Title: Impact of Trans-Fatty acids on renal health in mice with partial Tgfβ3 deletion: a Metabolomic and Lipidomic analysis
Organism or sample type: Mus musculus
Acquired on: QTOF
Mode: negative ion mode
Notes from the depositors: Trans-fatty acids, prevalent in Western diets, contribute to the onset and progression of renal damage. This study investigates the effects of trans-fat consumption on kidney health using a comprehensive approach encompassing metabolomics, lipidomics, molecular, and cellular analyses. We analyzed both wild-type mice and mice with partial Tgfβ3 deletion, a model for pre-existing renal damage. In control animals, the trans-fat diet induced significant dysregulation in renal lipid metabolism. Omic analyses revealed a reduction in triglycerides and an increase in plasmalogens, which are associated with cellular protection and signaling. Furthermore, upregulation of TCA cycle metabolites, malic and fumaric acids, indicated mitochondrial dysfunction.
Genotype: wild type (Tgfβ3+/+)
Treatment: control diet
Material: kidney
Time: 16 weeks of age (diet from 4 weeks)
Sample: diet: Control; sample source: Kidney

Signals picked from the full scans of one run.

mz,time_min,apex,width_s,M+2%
225.002,0.19,1.3e3,31,-
176.953,0.29,8.8e2,8,-
248.963,0.36,9.6e2,20,-
363.928,0.42,1.0e3,27,-
329.958,0.44,9.8e2,14,-
248.080,0.46,1.1e3,17,-
534.020,0.46,1.1e3,8,-
431.002,0.47,1.1e3,7,-
151.889,0.49,8.9e2,8,-
158.940,0.54,1.0e3,33,-
313.941,0.57,9.8e2,31,-
253.920,0.61,1.8e3,21,-
292.987,0.61,1.0e3,10,-
92.902,0.61,9.5e2,12,-
278.910,0.61,9.0e2,9,-
174.877,0.62,3.0e3,4,-
320.887,0.62,2.9e3,6,-
335.862,0.62,2.9e3,5,-
100.953,0.62,2.8e3,5,-
263.866,0.62,2.7e3,4,-
262.859,0.62,2.4e3,5,-
288.937,0.62,2.3e3,5,-
275.906,0.62,2.2e3,4,-
453.788,0.62,2.1e3,3,-
144.943,0.62,2.0e3,6,-
421.838,0.62,1.5e3,4,-
305.862,0.62,1.2e3,6,-
176.950,0.62,1.2e3,19,-
215.866,0.62,1.1e3,6,-
104.929,0.64,2.1e3,5,-
444.020,0.64,1.4e3,6,-
188.934,0.64,1.3e3,8,-
57.962,0.64,1.2e3,4,-
489.823,0.64,1.1e3,7,-
86.954,0.64,1.0e3,5,-
189.932,0.66,3.3e3,6,-
294.954,0.66,2.6e3,3,-
117.935,0.66,1.4e3,9,-
487.021,0.66,1.4e3,6,-
456.009,0.66,1.1e3,19,-
666.005,0.66,8.8e2,20,-
378.083,0.71,3.1e3,9,-
394.055,0.71,1.6e3,8,-
203.103,0.71,1.2e3,6,-
71.014,0.72,3.2e3,5,-
85.030,0.72,2.6e3,5,-
368.077,0.72,2.5e3,4,-
204.004,0.72,2.2e3,5,-
120.012,0.72,2.0e3,7,-
388.958,0.72,2.0e3,3,-
129.019,0.72,1.8e3,8,-
386.014,0.72,1.7e3,5,-
141.981,0.72,1.6e3,4,-
269.942,0.72,1.5e3,4,-
116.036,0.72,1.5e3,5,-
300.039,0.72,1.3e3,7,-
369.098,0.72,1.1e3,6,-
152.033,0.74,3.2e3,4,-
507.068,0.74,2.9e3,4,-
281.036,0.74,2.7e3,5,-
252.993,0.74,2.7e3,5,-
94.981,0.74,2.5e3,6,-
327.029,0.74,2.5e3,4,-
466.124,0.74,2.4e3,4,-
379.085,0.74,2.3e3,5,-
79.958,0.74,2.1e3,5,-
95.014,0.74,2.1e3,5,-
336.061,0.74,2.1e3,5,-
110.900,0.74,2.0e3,5,-
103.004,0.74,1.9e3,5,-
317.901,0.74,1.8e3,5,-
523.041,0.74,1.8e3,4,-
98.007,0.74,1.6e3,4,-
319.900,0.74,1.3e3,4,-
96.922,0.74,1.2e3,4,-
282.931,0.74,1.1e3,6,-
147.030,0.74,1.1e3,5,-
148.007,0.74,9.6e2,4,-
253.051,0.76,2.9e3,8,-
181.051,0.76,2.9e3,5,-
109.029,0.76,2.5e3,6,-
485.087,0.76,2.4e3,5,-
108.902,0.76,2.4e3,7,-
277.074,0.76,2.1e3,6,-
207.837,0.76,1.8e3,5,-
249.879,0.76,1.5e3,5,-
185.994,0.76,1.3e3,5,-
324.094,0.76,1.3e3,12,-
239.018,0.76,1.3e3,12,-
411.107,0.76,1.2e3,5,-
139.007,0.76,1.1e3,7,-
146.869,0.76,1.1e3,5,-
134.895,0.76,1.0e3,5,-
153.030,0.76,9.8e2,4,-
95.951,0.76,9.7e2,6,-
117.020,0.76,9.7e2,8,-
401.988,0.76,9.3e2,5,-
436.008,0.77,2.7e3,6,-
450.140,0.77,2.5e3,6,-
205.841,0.77,2.2e3,6,-
403.150,0.77,1.8e3,8,-
385.138,0.77,1.5e3,5,-
332.996,0.77,1.3e3,7,-
237.939,0.77,1.1e3,6,-
489.062,0.77,1.0e3,5,-
171.007,0.79,3.2e3,12,-
288.877,0.79,3.1e3,6,-
290.874,0.79,3.0e3,6,-
189.870,0.79,2.6e3,4,-
311.885,0.79,2.6e3,4,-
217.885,0.79,2.5e3,5,-
146.983,0.79,2.4e3,8,-
275.909,0.79,2.4e3,4,-
144.872,0.79,2.4e3,7,-
223.848,0.79,2.2e3,5,-
242.983,0.79,2.0e3,6,-
202.860,0.79,1.8e3,7,-
347.992,0.79,1.7e3,5,-
399.902,0.79,1.7e3,6,-
183.879,0.79,1.6e3,7,-
345.864,0.79,1.6e3,4,-
617.173,0.79,1.3e3,5,-
389.134,0.79,1.1e3,8,-
471.154,0.79,1.1e3,4,-
481.047,0.79,9.7e2,6,-
170.869,0.81,3.2e3,7,-
187.098,0.81,2.8e3,5,-
148.908,0.81,2.7e3,8,-
168.872,0.81,2.7e3,5,-
166.866,0.81,2.5e3,8,-
200.864,0.81,2.4e3,8,-
202.878,0.81,2.4e3,4,-
397.904,0.81,2.2e3,5,-
271.834,0.81,2.0e3,6,-
274.918,0.81,2.0e3,6,-
167.875,0.81,1.9e3,4,-
159.844,0.81,1.9e3,7,-
361.930,0.81,1.8e3,6,-
570.172,0.81,1.4e3,5,-
169.872,0.81,1.4e3,6,-
199.039,0.81,1.3e3,5,-
344.112,0.81,1.3e3,5,-
193.857,0.81,1.3e3,4,-
236.021,0.81,1.2e3,7,-
269.131,0.81,1.2e3,16,-
237.081,0.81,1.2e3,6,-
203.841,0.81,1.2e3,5,-
329.191,0.81,1.1e3,4,-
120.898,0.81,1.1e3,5,-
216.894,0.81,9.6e2,5,-
695.970,0.81,9.2e2,6,-
694.956,0.82,2.9e3,278,-
180.917,0.82,2.7e3,12,-
171.103,0.82,2.4e3,7,-
186.043,0.82,2.3e3,6,-
114.026,0.82,2.3e3,7,-
437.946,0.82,1.8e3,5,-
1010.026,0.82,1.7e3,4,-
439.943,0.82,1.6e3,8,-
511.966,0.82,1.5e3,5,-
376.067,0.82,1.5e3,11,-
156.893,0.82,1.5e3,9,-
148.980,0.82,1.3e3,5,-
385.052,0.82,1.3e3,6,-
660.000,0.82,1.1e3,4,-
171.946,0.82,9.2e2,11,-
118.900,0.84,2.6e3,6,-
144.960,0.84,2.5e3,9,-
333.076,0.84,2.3e3,11,-
157.012,0.84,1.9e3,9,-
341.023,0.84,1.9e3,15,-
201.038,0.84,1.8e3,6,-
133.904,0.84,1.4e3,7,-
559.204,0.84,1.3e3,8,-
201.114,0.84,1.2e3,4,-
144.991,0.84,1.2e3,6,-
307.984,0.84,1.1e3,4,-
207.069,0.84,1.1e3,7,-
128.932,0.84,1.1e3,5,-
122.876,0.84,9.6e2,5,-
403.980,0.84,9.3e2,11,-
444.027,0.84,9.2e2,15,-
382.002,0.86,3.2e3,5,-
132.868,0.86,2.9e3,13,-
376.191,0.86,2.6e3,4,-
157.011,0.86,2.2e3,8,-
225.021,0.86,1.9e3,9,-
456.021,0.86,1.4e3,6,-
213.016,0.86,1.4e3,16,-
353.049,0.86,1.2e3,9,-
136.863,0.86,1.2e3,12,-
417.964,0.86,1.2e3,8,-
137.025,0.86,1.1e3,8,-
68.996,0.86,1.1e3,19,-
128.877,0.87,3.3e3,13,-
197.061,0.87,2.8e3,10,-
340.997,0.87,2.2e3,15,-
150.980,0.87,2.1e3,11,-
165.979,0.87,2.0e3,5,-
401.019,0.87,1.7e3,9,-
176.979,0.87,1.7e3,15,-
514.285,0.87,1.6e3,9,-
371.958,0.87,1.6e3,10,-
311.084,0.87,1.4e3,5,-
182.059,0.87,1.3e3,9,-
126.937,0.87,1.2e3,7,-
227.072,0.87,1.2e3,9,-
228.987,0.87,1.1e3,13,-
402.026,0.87,1.1e3,11,-
376.950,0.87,1.1e3,23,-
299.029,0.87,1.1e3,6,-
354.062,0.87,1.0e3,9,-
208.930,0.87,8.8e2,7,-
681.960,0.87,8.8e2,48,-
90.905,0.89,2.9e3,24,-
215.052,0.89,2.3e3,9,-
94.917,0.89,1.8e3,7,-
322.045,0.89,1.4e3,26,-
342.004,0.89,1.2e3,17,-
172.867,0.89,1.2e3,17,-
164.928,0.89,1.1e3,11,-
204.987,0.89,1.0e3,7,-
122.932,0.89,9.6e2,8,-
337.003,0.89,9.3e2,8,-
281.142,0.89,9.1e2,13,-
136.910,0.91,3.2e3,54,-
399.922,0.91,3.1e3,4,-
303.944,0.91,2.4e3,5,-
227.928,0.91,2.1e3,5,-
91.022,0.91,2.0e3,20,-
219.897,0.91,1.9e3,4,-
236.971,0.91,1.8e3,6,-
209.086,0.91,1.8e3,4,-
218.907,0.91,1.8e3,4,-
372.964,0.91,1.7e3,10,-
389.892,0.91,1.6e3,4,-
331.976,0.91,1.2e3,9,-
539.999,0.91,1.2e3,4,-
329.233,0.91,1.1e3,7,-
356.994,0.91,1.1e3,6,-
393.958,0.91,9.2e2,7,-
189.934,0.91,8.8e2,17,-
260.975,0.92,2.6e3,6,-
218.982,0.92,2.2e3,8,-
184.948,0.92,2.2e3,6,-
108.989,0.92,2.1e3,38,-
183.938,0.92,2.1e3,6,-
401.919,0.92,2.0e3,4,-
272.926,0.92,2.0e3,4,-
128.960,0.92,2.0e3,10,-
290.969,0.92,1.5e3,5,-
274.991,0.92,1.4e3,5,-
267.968,0.92,1.1e3,12,-
138.907,0.92,1.1e3,33,-
198.892,0.92,9.0e2,8,-
152.979,0.94,2.6e3,38,-
180.900,0.94,2.1e3,36,-
391.961,0.94,2.1e3,7,-
303.030,0.94,1.5e3,77,-
186.937,0.94,1.3e3,8,-
551.087,0.94,1.2e3,34,-
209.155,0.96,1.3e3,7,-
270.971,0.97,1.3e3,8,-
166.994,0.97,1.3e3,73,-
240.061,0.97,1.1e3,11,-
58.959,0.99,2.8e3,199,-
211.020,0.99,2.0e3,46,-
123.005,0.99,1.2e3,70,-
255.106,0.99,1.0e3,9,-
90.998,1.01,1.9e3,41,-
235.925,1.01,1.9e3,87,-
331.027,1.01,1.2e3,34,-
209.095,1.01,1.2e3,4,-
348.096,1.01,9.3e2,16,-
459.203,1.02,2.9e3,6,-
267.114,1.02,2.7e3,5,-
211.001,1.02,2.5e3,24,-
430.006,1.02,1.7e3,10,-
529.166,1.02,1.5e3,6,-
503.167,1.02,1.3e3,5,-
155.989,1.02,1.1e3,77,-
176.951,1.02,9.9e2,12,-
626.105,1.02,8.8e2,17,-
300.049,1.04,2.3e3,34,-
236.105,1.04,1.8e3,5,-
548.091,1.04,1.6e3,7,-
294.181,1.04,1.2e3,9,-
327.182,1.04,9.9e2,20,-
292.983,1.04,9.3e2,20,-
456.012,1.04,9.2e2,11,-
357.090,1.06,1.0e3,29,-
195.139,1.06,1.0e3,5,-
221.975,1.06,8.8e2,19,-
229.011,1.07,1.5e3,95,-
256.012,1.07,1.2e3,244,-
221.155,1.07,1.0e3,6,-
365.164,1.09,2.3e3,6,-
243.028,1.09,1.3e3,42,-
282.010,1.09,1.3e3,22,-
221.970,1.09,1.0e3,9,-
256.934,1.11,1.6e3,12,-
249.978,1.11,1.3e3,54,-
290.091,1.14,1.5e3,14,-
166.920,1.14,1.4e3,57,-
544.966,1.17,1.1e3,16,-
456.008,1.17,9.5e2,13,-
163.897,1.19,1.0e3,37,-
393.114,1.19,9.2e2,16,-
387.287,1.21,1.6e3,4,-
311.222,1.21,1.1e3,16,-
283.137,1.22,2.9e3,8,-
411.104,1.22,8.8e2,15,-
164.929,1.26,1.5e3,165,-
262.859,1.27,9.5e2,55,-
236.953,1.29,1.6e3,114,-
253.921,1.29,1.1e3,38,-
221.973,1.32,9.0e2,11,-
269.212,1.36,1.3e3,9,-
417.228,1.37,2.7e3,8,-
385.224,1.37,1.3e3,5,-
158.942,1.37,1.1e3,33,-
346.056,1.41,1.2e3,36,-
165.912,1.41,1.1e3,32,-
1186.149,1.42,1.9e3,6,-
350.126,1.42,1.5e3,7,-
337.204,1.42,1.3e3,81,-
315.254,1.44,1.2e3,7,-
128.974,1.46,9.4e2,39,-
151.896,1.47,2.2e3,98,-
196.894,1.51,9.6e2,79,-
259.022,1.52,1.6e3,172,-
152.902,1.57,1.9e3,76,-
485.140,1.59,1.7e3,18,-
154.975,1.61,3.2e3,215,-
352.857,1.61,2.0e3,85,-
377.162,1.61,1.6e3,5,-
271.228,1.61,1.6e3,6,-
394.152,1.61,9.1e2,6,-
181.064,1.62,2.7e3,14,-
323.169,1.62,1.6e3,17,-
184.005,1.62,1.0e3,7,-
321.182,1.64,1.3e3,5,-
248.081,1.66,2.5e3,53,-
492.355,1.66,1.9e3,6,-
255.233,1.67,1.6e3,9,-
281.968,1.69,1.4e3,94,-
250.146,1.69,1.0e3,6,-
277.184,1.71,2.8e3,6,-
128.932,1.71,9.3e2,116,-
285.039,1.76,1.2e3,83,-
379.157,1.77,2.1e3,6,-
197.028,1.77,1.9e3,18,-
184.003,1.77,1.1e3,34,-
529.305,1.79,2.4e3,7,-
386.984,1.79,9.4e2,93,-
573.332,1.81,1.2e3,6,-
311.962,1.81,1.1e3,31,-
617.357,1.81,1.1e3,5,-
328.186,1.81,9.8e2,20,-
61.989,1.82,9.5e2,89,-
160.893,1.84,1.3e3,75,-
248.582,1.84,9.7e2,36,-
129.881,1.86,1.2e3,91,-
323.187,1.87,8.9e2,4,-
298.248,1.89,1.1e3,12,-
120.939,1.92,9.1e2,46,-
361.167,1.97,1.5e3,8,-
119.010,1.99,9.1e2,42,-
221.974,1.99,8.8e2,17,-
291.200,2.01,2.7e3,8,-
102.934,2.06,1.2e3,79,-
507.273,2.07,3.1e3,8,-
450.263,2.07,2.3e3,8,-
531.273,2.07,1.6e3,7,-
230.956,2.09,9.4e2,19,-
393.172,2.11,2.9e3,9,-
413.003,2.11,1.4e3,510,-
183.012,2.12,3.1e3,8,-
477.068,2.16,1.4e3,159,-
256.934,2.17,1.3e3,68,-
311.961,2.17,9.7e2,20,-
538.315,2.19,1.2e3,15,-
566.337,2.22,1.3e3,8,-
528.309,2.24,2.9e3,9,-
310.984,2.24,8.9e2,10,-
152.995,2.26,1.0e3,71,-
221.973,2.26,9.4e2,8,-
362.237,2.27,1.2e3,8,-
369.012,2.27,9.0e2,193,-
292.983,2.29,9.9e2,36,-
327.233,2.31,1.7e3,9,-
592.265,2.31,1.7e3,8,-
144.943,2.31,9.3e2,124,-
624.203,2.31,8.9e2,6,-
279.233,2.34,1.4e3,20,-
520.385,2.36,1.3e3,6,-
645.201,2.36,9.8e2,7,-
283.264,2.36,9.1e2,68,-
600.202,2.37,1.4e3,8,-
295.227,2.37,1.1e3,9,-
